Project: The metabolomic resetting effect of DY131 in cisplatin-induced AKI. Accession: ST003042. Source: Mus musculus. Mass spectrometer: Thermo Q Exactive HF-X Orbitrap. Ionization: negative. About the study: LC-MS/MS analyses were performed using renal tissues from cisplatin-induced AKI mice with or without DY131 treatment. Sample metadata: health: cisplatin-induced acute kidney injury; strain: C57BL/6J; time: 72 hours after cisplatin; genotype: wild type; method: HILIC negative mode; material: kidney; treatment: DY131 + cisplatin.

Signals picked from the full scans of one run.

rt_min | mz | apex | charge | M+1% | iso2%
7.79 | 386.013 | 3.0e4 | - | - | -
7.79 | 181.985 | 2.2e4 | - | - | -
7.81 | 445.053 | 2.1e5 | - | - | -
7.81 | 291.963 | 1.1e5 | - | - | -
7.81 | 330.996 | 4.0e4 | - | - | -
7.81 | 455.046 | 2.3e4 | - | - | -
7.81 | 314.857 | 2.1e4 | - | - | -
7.81 | 476.093 | 2.1e4 | - | - | -
7.81 | 164.034 | 1.8e4 | - | - | -
7.82 | 268.013 | 1.2e5 | - | - | -
7.82 | 288.949 | 1.1e5 | - | - | -
7.82 | 194.905 | 7.4e4 | - | - | -
7.82 | 312.855 | 4.7e4 | - | - | -
7.82 | 82.953 | 4.3e4 | - | - | -
7.82 | 306.857 | 3.3e4 | - | - | -
7.82 | 195.050 | 3.0e4 | - | - | -
7.82 | 311.856 | 2.0e4 | - | - | -
7.82 | 218.006 | 1.8e4 | - | - | -
7.84 | 289.067 | 2.1e5 | - | - | -
7.84 | 199.001 | 2.0e5 | - | - | -
7.84 | 309.856 | 3.7e4 | - | - | -
7.84 | 260.041 | 3.3e4 | - | - | -
7.84 | 118.040 | 3.1e4 | - | - | -
7.86 | 311.001 | 1.1e5 | - | - | -
7.86 | 275.125 | 8.0e4 | - | - | -
7.86 | 274.033 | 4.7e4 | - | - | -
7.87 | 266.958 | 1.8e5 | - | - | -
7.87 | 168.990 | 1.2e5 | - | - | -
7.89 | 218.030 | 8.0e4 | - | - | -
7.89 | 296.968 | 4.9e4 | - | - | -
7.89 | 91.029 | 2.5e4 | - | - | -
7.90 | 271.999 | 1.5e5 | - | - | -
7.92 | 414.846 | 2.5e5 | - | - | -
7.92 | 195.991 | 2.5e5 | - | - | -
7.92 | 292.923 | 2.0e5 | - | - | -
7.92 | 512.823 | 9.0e4 | - | - | -
7.92 | 436.827 | 4.0e4 | - | - | -
7.93 | 196.894 | 2.7e5 | - | - | -
7.93 | 314.905 | 9.2e4 | - | - | -
7.93 | 158.924 | 7.4e4 | - | - | -
7.93 | 178.972 | 7.2e4 | - | - | -
7.93 | 412.882 | 4.7e4 | - | - | -
7.93 | 166.983 | 4.5e4 | - | - | -
7.93 | 316.868 | 2.9e4 | - | - | -
7.93 | 125.034 | 2.8e4 | - | - | -
7.93 | 108.044 | 2.5e4 | - | - | -
7.97 | 276.951 | 2.1e5 | - | - | -
7.97 | 322.044 | 1.8e5 | - | - | -
7.97 | 303.130 | 6.2e4 | - | - | -
7.97 | 232.902 | 2.5e4 | - | - | -
7.98 | 334.879 | 9.9e4 | - | - | -
7.98 | 254.913 | 8.8e4 | - | - | -
7.98 | 234.941 | 3.4e4 | - | - | -
7.98 | 209.029 | 3.1e4 | - | - | -
8.00 | 426.022 | 1.8e5 | - | - | -
8.00 | 223.986 | 9.4e4 | - | - | -
8.00 | 325.184 | 3.3e4 | - | - | -
8.01 | 132.029 | 2.0e5 | - | - | -
8.01 | 204.014 | 1.4e5 | - | - | -
8.01 | 298.033 | 7.0e4 | - | - | -
8.03 | 264.942 | 2.7e5 | - | - | -
8.03 | 438.020 | 8.2e4 | - | - | -
8.03 | 356.999 | 4.9e4 | - | - | -
8.04 | 275.088 | 2.5e5 | - | - | -
8.04 | 153.006 | 1.2e5 | - | - | -
8.04 | 217.988 | 6.3e4 | - | - | -
8.04 | 259.970 | 6.1e4 | - | - | -
8.04 | 326.988 | 5.1e4 | - | - | -
8.06 | 281.031 | 1.5e5 | - | - | -
8.06 | 340.968 | 9.0e4 | - | - | -
8.06 | 362.051 | 8.8e4 | - | - | -
8.06 | 370.924 | 7.8e4 | - | - | -
8.06 | 325.082 | 7.3e4 | - | - | -
8.06 | 294.962 | 7.2e4 | - | - | -
8.06 | 222.014 | 4.5e4 | - | - | -
8.06 | 219.977 | 4.2e4 | - | - | -
8.06 | 324.973 | 3.4e4 | - | - | -
8.08 | 289.033 | 7.5e4 | - | - | -
8.08 | 457.888 | 2.0e4 | - | - | -
8.09 | 80.962 | 3.8e4 | - | - | -
8.09 | 125.034 | 3.2e4 | - | - | -
8.11 | 232.952 | 1.4e5 | - | - | -
8.11 | 303.130 | 9.8e4 | - | - | -
8.11 | 211.001 | 6.2e4 | - | - | -
8.12 | 233.957 | 5.1e4 | - | - | -
8.12 | 74.024 | 2.4e4 | - | - | -
8.14 | 156.990 | 1.0e5 | - | - | -
8.14 | 312.918 | 7.3e4 | - | - | -
8.14 | 214.941 | 6.0e4 | - | - | -
8.15 | 98.955 | 1.3e5 | - | - | -
8.15 | 290.098 | 9.2e4 | - | - | -
8.15 | 85.003 | 6.7e4 | - | - | -
8.15 | 233.154 | 2.3e4 | - | - | -
8.17 | 462.066 | 1.4e5 | - | - | -
8.17 | 282.952 | 2.0e4 | - | - | -
8.17 | 372.885 | 1.6e4 | - | - | -
8.19 | 289.115 | 1.3e5 | - | - | -
8.19 | 158.992 | 1.2e5 | - | - | -
8.19 | 160.039 | 1.9e4 | - | - | -
8.19 | 412.881 | 1.9e4 | - | - | -
8.20 | 270.986 | 5.6e4 | - | - | -
8.20 | 350.952 | 5.0e4 | - | - | -
8.20 | 336.887 | 2.8e4 | - | - | -
8.22 | 218.946 | 6.6e4 | - | - | -
8.22 | 292.923 | 6.2e4 | - | - | -
8.22 | 441.032 | 4.3e4 | - | - | -
8.22 | 227.201 | 2.2e4 | - | - | -
8.22 | 293.176 | 1.9e4 | - | - | -
8.22 | 467.150 | 1.8e4 | - | - | -
8.23 | 258.001 | 6.8e4 | - | - | -
8.23 | 368.059 | 2.5e4 | - | - | -
8.23 | 268.973 | 2.5e4 | - | - | -
8.23 | 226.011 | 1.4e4 | - | - | -
8.25 | 378.012 | 2.7e4 | - | - | -
8.25 | 274.140 | 2.5e4 | - | - | -
8.25 | 92.024 | 2.2e4 | - | - | -
8.26 | 398.052 | 4.8e4 | - | - | -
8.26 | 160.910 | 2.0e4 | - | - | -
8.26 | 271.999 | 1.4e4 | - | - | -
8.28 | 280.035 | 1.8e5 | - | - | -
8.28 | 400.028 | 1.1e5 | - | - | -
8.28 | 122.984 | 6.7e4 | - | - | -
8.28 | 114.055 | 5.1e4 | - | - | -
8.28 | 102.018 | 3.2e4 | - | - | -
8.28 | 427.539 | 2.4e4 | - | - | -
8.28 | 659.054 | 2.2e4 | - | - | -
8.28 | 380.015 | 2.0e4 | - | - | -
8.28 | 127.896 | 1.8e4 | - | - | -
8.28 | 497.971 | 1.2e4 | - | - | -
8.29 | 253.217 | 2.3e4 | - | - | -
8.29 | 244.969 | 2.0e4 | - | - | -
8.29 | 108.044 | 1.4e4 | - | - | -
8.29 | 295.227 | 1.2e4 | - | - | -
8.31 | 317.182 | 2.8e4 | - | - | -
8.31 | 164.071 | 1.6e4 | - | - | -
8.32 | 336.062 | 5.3e4 | - | - | -
8.32 | 475.989 | 2.0e4 | - | - | -
8.34 | 189.003 | 7.2e4 | - | - | -
8.34 | 164.034 | 2.1e4 | - | - | -
8.36 | 217.943 | 1.5e5 | - | - | -
8.36 | 579.027 | 1.4e5 | - | - | -
8.37 | 184.984 | 2.0e5 | - | - | -
8.37 | 460.049 | 7.0e4 | - | - | -
8.37 | 376.030 | 5.7e4 | - | - | -
8.39 | 406.542 | 7.6e4 | - | - | -
8.39 | 177.039 | 1.9e4 | - | - | -
8.39 | 211.996 | 1.5e4 | - | - | -
8.40 | 370.967 | 1.5e5 | - | - | -
8.40 | 314.028 | 7.1e4 | - | - | -
8.40 | 320.062 | 5.6e4 | - | - | -
8.40 | 282.252 | 1.7e4 | - | - | -
8.40 | 248.973 | 1.6e4 | - | - | -
8.40 | 202.025 | 1.5e4 | - | - | -
8.42 | 91.029 | 2.2e4 | - | - | -
8.43 | 264.952 | 5.4e4 | - | - | -
8.45 | 226.995 | 3.5e4 | - | - | -
8.45 | 547.999 | 3.0e4 | - | - | -
8.45 | 412.883 | 1.2e4 | - | - | -
8.46 | 275.017 | 2.5e4 | - | - | -
8.46 | 158.910 | 2.0e4 | - | - | -
8.46 | 414.845 | 1.5e4 | - | - | -
8.46 | 347.039 | 1.4e4 | - | - | -
8.48 | 159.065 | 2.5e4 | - | - | -
8.50 | 212.980 | 2.9e4 | - | - | -
8.50 | 209.030 | 2.9e4 | - | - | -
8.50 | 209.975 | 1.3e4 | - | - | -
8.51 | 353.002 | 3.3e4 | - | - | -
8.51 | 245.086 | 1.9e4 | - | - | -
8.53 | 377.014 | 3.2e4 | - | - | -
8.53 | 201.135 | 2.0e4 | - | - | -
8.56 | 241.059 | 1.4e4 | - | - | -
8.57 | 214.941 | 1.3e4 | - | - | -
8.59 | 153.029 | 1.3e4 | - | - | -
8.61 | 145.049 | 3.2e4 | - | - | -
8.61 | 426.022 | 2.6e4 | - | - | -
8.61 | 563.993 | 2.5e4 | - | - | -
8.61 | 280.236 | 1.9e4 | - | - | -
8.61 | 282.975 | 1.2e4 | - | - | -
8.62 | 325.992 | 5.2e4 | - | - | -
8.62 | 293.176 | 1.8e4 | - | - | -
8.64 | 173.081 | 3.0e4 | - | - | -
8.64 | 292.923 | 2.3e4 | - | - | -
8.64 | 198.982 | 2.3e4 | - | - | -
8.64 | 414.846 | 1.3e4 | - | - | -
8.67 | 104.042 | 2.0e4 | - | - | -
8.67 | 308.855 | 1.5e4 | - | - | -
8.69 | 207.050 | 1.1e4 | - | - | -
8.70 | 334.880 | 4.3e4 | - | - | -
8.72 | 196.894 | 2.1e5 | - | - | -
8.72 | 278.949 | 1.7e4 | - | - | -
8.73 | 429.018 | 4.6e4 | - | - | -
8.73 | 182.996 | 1.7e4 | - | - | -
8.73 | 104.034 | 1.5e4 | - | - | -
8.73 | 159.964 | 1.5e4 | - | - | -
8.75 | 236.902 | 6.8e4 | - | - | -
8.75 | 210.972 | 5.8e4 | - | - | -
8.75 | 197.894 | 3.2e4 | - | - | -
8.75 | 186.113 | 1.5e4 | - | - | -
8.77 | 254.913 | 1.7e5 | - | - | -
8.77 | 186.964 | 1.1e5 | - | - | -
